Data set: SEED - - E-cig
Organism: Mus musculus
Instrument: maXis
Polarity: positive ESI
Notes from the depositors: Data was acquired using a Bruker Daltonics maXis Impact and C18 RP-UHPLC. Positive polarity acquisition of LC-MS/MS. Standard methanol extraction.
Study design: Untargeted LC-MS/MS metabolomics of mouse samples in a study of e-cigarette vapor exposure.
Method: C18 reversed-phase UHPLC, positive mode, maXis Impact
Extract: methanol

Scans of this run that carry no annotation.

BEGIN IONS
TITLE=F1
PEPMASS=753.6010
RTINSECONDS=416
121.1022 5
135.1164 13
149.1297 17
163.1509 8
181.1219 10
191.1785 7
195.1368 16
205.1944 11
209.1531 10
231.2123 6
249.1828 7
263.2004 13
277.2106 5
323.2708 23
341.2839 21
359.2958 100
360.2979 26
END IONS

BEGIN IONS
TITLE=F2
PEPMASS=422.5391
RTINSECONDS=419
107.0842 20
109.1013 24
131.0009 100
149.0112 80
END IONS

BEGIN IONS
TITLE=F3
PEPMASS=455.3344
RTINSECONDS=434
115.0379 12
133.0974 5
149.1307 9
159.1149 5
175.1459 6
177.1642 9
203.1382 5
217.1593 5
455.3319 100
END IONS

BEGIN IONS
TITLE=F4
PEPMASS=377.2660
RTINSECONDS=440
123.0425 11
131.0005 7
315.1642 9
355.2108 6
377.2673 100
END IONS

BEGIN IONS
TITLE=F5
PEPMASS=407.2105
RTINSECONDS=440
121.0959 5
123.0423 16
124.0452 5
131.0020 4
149.0584 4
163.0755 8
315.1625 100
316.1660 30
333.1697 21
334.1757 6
387.2852 5
END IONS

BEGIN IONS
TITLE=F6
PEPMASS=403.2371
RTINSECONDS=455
174.0915 29
188.1059 99
189.1106 18
198.0885 14
202.1221 47
213.1130 29
216.1377 23
228.1382 93
229.1451 13
333.1567 14
345.1605 21
347.1753 32
359.1738 17
373.1914 100
374.1902 27
387.2084 30
388.2153 42
403.2377 72
END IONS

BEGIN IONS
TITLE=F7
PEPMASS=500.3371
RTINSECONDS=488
218.1185 4
242.1156 12
243.1239 5
257.1372 4
258.1461 4
328.2278 7
344.1869 3
369.2095 5
372.2166 100
373.2175 30
484.3088 8
END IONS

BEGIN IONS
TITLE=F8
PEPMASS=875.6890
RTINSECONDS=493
449.3393 100
450.3426 32
451.3460 5
467.3498 42
468.3533 12
469.3548 3
END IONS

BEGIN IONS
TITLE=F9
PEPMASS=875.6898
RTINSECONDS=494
449.3395 100
450.3423 33
451.3479 5
467.3499 36
468.3534 11
490.3642 3
END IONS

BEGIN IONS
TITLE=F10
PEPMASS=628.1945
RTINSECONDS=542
149.0439 7
207.0298 8
223.0624 48
224.0639 10
225.0416 25
266.9978 12
281.0504 20
285.0090 27
286.0078 9
299.0617 40
300.0603 9
341.0183 9
355.0695 100
356.0707 30
357.0664 20
359.0288 17
371.0996 26
429.0881 12
END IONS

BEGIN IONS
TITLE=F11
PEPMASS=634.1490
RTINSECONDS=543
223.0625 7
224.0622 14
225.0591 11
227.0406 8
283.0483 5
287.0050 8
299.0629 7
301.0576 6
302.0590 7
356.0700 11
357.0661 20
358.0668 13
373.0982 6
634.1485 100
END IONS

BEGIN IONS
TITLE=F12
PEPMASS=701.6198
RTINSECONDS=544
105.0691 3
117.0700 2
131.0843 4
355.2994 9
356.3018 2
367.2992 3
384.3259 100
385.3293 29
386.3326 3
401.3528 47
402.3555 13
665.5983 28
666.6005 13
667.6047 3
END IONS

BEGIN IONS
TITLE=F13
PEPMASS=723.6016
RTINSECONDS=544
551.5060 1
723.6013 100
END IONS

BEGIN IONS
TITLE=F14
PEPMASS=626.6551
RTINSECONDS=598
125.9934 3
190.9019 6
192.9031 3
395.9807 3
416.9753 3
456.9912 4
476.9934 4
477.9845 3
478.9874 6
479.9977 3
541.0114 19
542.0157 3
559.0216 7
560.0246 3
622.0265 5
623.0324 100
624.0345 94
625.0406 11
END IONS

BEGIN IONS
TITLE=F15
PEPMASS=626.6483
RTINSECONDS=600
190.8982 9
191.8986 3
351.9564 3
414.9842 4
416.9705 4
417.9862 2
457.9897 3
477.9953 6
478.9860 5
540.0046 4
541.0129 12
542.0096 8
559.0197 7
560.0249 4
622.0273 5
623.0316 100
624.0328 71
625.0344 8
END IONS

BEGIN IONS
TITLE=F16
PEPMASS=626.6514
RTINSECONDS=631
190.9017 13
191.9012 4
331.9538 4
393.9704 3
394.9726 3
415.9557 3
475.9931 3
476.9940 3
477.9925 4
478.9921 4
541.0088 12
542.0085 5
559.0115 4
622.0264 3
622.9686 3
623.0305 100
624.0347 53
625.0435 7
END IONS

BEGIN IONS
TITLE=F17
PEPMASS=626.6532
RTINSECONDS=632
190.9007 26
289.9448 7
415.9684 5
476.9933 4
478.9862 6
540.0013 5
541.0053 18
542.0059 8
559.0202 8
623.0302 100
624.0343 64
625.0430 9
END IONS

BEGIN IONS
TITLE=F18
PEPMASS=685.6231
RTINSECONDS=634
105.0689 7
122.0937 3
131.0866 4
190.9015 12
355.2987 8
384.3254 61
385.3290 18
386.3419 100
387.3444 26
388.3475 5
401.3544 16
402.3556 6
403.3686 19
404.3692 5
667.6133 14
668.6178 9
END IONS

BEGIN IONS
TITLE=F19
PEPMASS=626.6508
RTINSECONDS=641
190.9011 44
208.9083 7
284.8144 7
416.9768 8
506.3369 8
540.0052 8
541.0104 18
542.0219 12
622.0223 9
623.0298 100
624.0361 75
625.0325 8
END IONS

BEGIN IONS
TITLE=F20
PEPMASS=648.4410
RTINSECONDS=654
80.9476 4
158.9636 6
190.9026 5
505.3312 4
648.4395 100
END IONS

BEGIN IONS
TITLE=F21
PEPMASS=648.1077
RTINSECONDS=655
80.9480 3
90.9770 4
117.0917 4
190.8982 3
409.2689 3
447.2935 5
621.4073 3
648.1052 100
END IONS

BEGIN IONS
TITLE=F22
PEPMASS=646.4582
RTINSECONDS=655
80.9487 54
117.0680 48
158.9634 87
186.1253 69
190.9005 63
284.8105 58
331.2136 61
380.2458 64
409.2684 60
438.2884 56
447.2953 100
496.3304 60
505.3312 70
END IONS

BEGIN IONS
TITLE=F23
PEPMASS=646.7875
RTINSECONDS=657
175.1368 60
389.2460 81
409.2661 89
447.2950 56
467.3027 71
496.3321 91
496.8286 55
505.3364 100
563.3658 88
621.4128 84
END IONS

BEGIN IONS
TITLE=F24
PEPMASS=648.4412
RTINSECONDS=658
158.9656 2
215.1430 2
313.1997 2
351.2289 2
380.2483 2
389.2493 4
409.2639 2
409.7656 2
438.2883 3
447.2920 3
467.3091 3
467.8053 2
505.3323 2
563.3931 3
621.4182 3
645.4294 2
645.9224 2
648.4407 100
END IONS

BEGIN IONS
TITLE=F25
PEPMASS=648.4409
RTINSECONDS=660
82.9446 2
117.0907 1
186.1225 2
313.1986 2
351.2316 1
389.2484 3
390.2588 1
409.2695 2
438.2883 2
438.7877 2
447.2954 2
496.3297 1
505.3394 2
525.3431 2
563.3726 1
621.4205 2
622.4149 1
648.4417 100
END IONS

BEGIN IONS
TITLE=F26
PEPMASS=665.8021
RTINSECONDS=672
158.9628 100
186.1172 16
190.9018 23
380.2398 16
389.2488 23
409.2673 30
409.7705 17
438.2868 31
447.2946 36
467.3026 36
468.3096 18
496.3236 22
505.3395 30
525.3493 17
554.3675 19
563.3730 28
621.4138 19
622.4245 22
END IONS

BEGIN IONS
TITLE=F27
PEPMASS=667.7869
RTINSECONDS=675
99.0810 2
157.0996 1
158.9603 4
175.1325 1
226.9520 4
380.2440 2
389.2549 2
409.2663 2
438.2863 3
447.2961 3
467.3053 3
467.8051 1
496.3329 2
505.3319 3
554.3693 2
563.3871 2
621.4174 3
667.7876 100
END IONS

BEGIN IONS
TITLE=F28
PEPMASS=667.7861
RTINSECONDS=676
117.0908 1
158.9612 3
226.9504 2
351.2250 1
380.2433 2
380.7468 1
389.2508 3
409.2684 2
409.7683 2
438.2834 3
447.2891 2
467.3069 3
496.3344 2
505.3332 2
525.3497 1
563.3741 1
621.4184 2
667.7875 100
END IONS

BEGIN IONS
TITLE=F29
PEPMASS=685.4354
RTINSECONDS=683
190.9060 1
216.9226 1
496.2747 1
553.3289 1
609.4017 1
667.7856 1
682.4563 1
685.4360 100
END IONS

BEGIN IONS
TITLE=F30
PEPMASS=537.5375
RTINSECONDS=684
281.2942 14
282.2780 100
283.2812 19
299.3057 15
300.3096 5
318.7844 3
363.7834 2
381.7987 4
END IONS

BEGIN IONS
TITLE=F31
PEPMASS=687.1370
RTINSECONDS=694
117.0893 2
158.9607 2
216.9234 3
389.2492 3
409.2670 2
438.2822 2
438.7961 1
447.2927 3
467.3099 4
496.3301 3
496.8302 1
505.3340 3
554.3788 2
563.3917 1
621.4163 4
679.4665 2
685.4348 5
687.1340 100
END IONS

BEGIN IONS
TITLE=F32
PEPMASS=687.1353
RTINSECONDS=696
158.9636 2
226.9486 2
380.2484 1
380.7484 1
389.2513 2
409.2661 2
409.7673 2
438.2820 2
447.2922 3
467.3077 2
496.3283 2
496.8272 2
505.3375 2
525.8571 1
621.4160 2
679.4603 4
685.4397 4
687.1355 100
END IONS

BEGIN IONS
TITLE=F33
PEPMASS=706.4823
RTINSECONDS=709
90.9770 3
158.9632 6
216.9180 3
226.9507 8
351.2315 4
389.2473 4
409.2660 4
438.2947 8
438.7941 2
447.2883 5
467.3004 2
467.8112 3
563.3784 3
621.4170 4
679.4642 3
686.8026 3
687.1285 3
706.4836 100
END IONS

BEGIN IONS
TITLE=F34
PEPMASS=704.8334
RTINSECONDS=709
90.9744 20
129.9871 20
158.9630 100
215.1449 22
226.9494 90
389.2590 27
438.2901 26
447.2890 24
467.3118 52
496.3304 34
505.3363 25
525.3470 45
563.3727 21
687.4631 31
END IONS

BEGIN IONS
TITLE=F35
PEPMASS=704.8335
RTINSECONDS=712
90.9754 22
117.0911 18
158.9638 46
186.1243 16
226.9518 100
294.9410 17
362.9289 27
389.2524 22
409.2657 47
438.2907 30
447.2843 18
467.3077 35
467.8159 19
496.3310 26
496.8280 24
525.3563 18
554.3720 16
679.4566 19
END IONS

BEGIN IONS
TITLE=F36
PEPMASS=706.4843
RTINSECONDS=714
117.0893 2
158.9638 2
226.9515 3
389.2514 3
409.2669 2
438.2896 3
438.7898 2
447.2926 3
467.3110 2
467.8121 3
496.3279 2
505.3342 2
525.3465 2
554.3719 2
563.3757 2
621.4130 2
679.4618 1
706.4840 100
END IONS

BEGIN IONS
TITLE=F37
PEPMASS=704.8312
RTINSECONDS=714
158.9623 32
186.1285 26
226.9518 100
351.7263 22
371.2404 19
380.2443 27
409.2673 53
410.2677 23
438.2881 34
447.2897 24
467.3043 36
496.3301 22
505.3399 23
525.3527 25
525.8467 19
554.3732 24
563.3726 26
679.4703 23
END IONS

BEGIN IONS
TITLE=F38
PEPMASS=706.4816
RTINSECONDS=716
99.0797 1
117.0923 3
158.9629 2
226.9475 1
322.2058 2
389.2473 2
409.2651 4
409.7716 2
438.2926 2
447.2885 2
467.3102 3
467.8086 2
496.3296 3
496.8369 2
505.3326 2
563.3800 2
679.4684 2
706.4818 100
END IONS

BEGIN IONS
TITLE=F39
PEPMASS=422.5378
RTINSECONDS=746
100.9893 10
131.0013 100
134.9927 8
149.0092 40
167.0203 10
267.9384 8
321.3802 8
329.9546 9
393.9717 17
395.9583 10
END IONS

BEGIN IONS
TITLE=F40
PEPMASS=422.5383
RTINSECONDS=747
98.9746 23
100.9907 11
112.9899 37
131.0009 100
149.0109 61
167.0195 21
393.9752 13
415.9721 11
END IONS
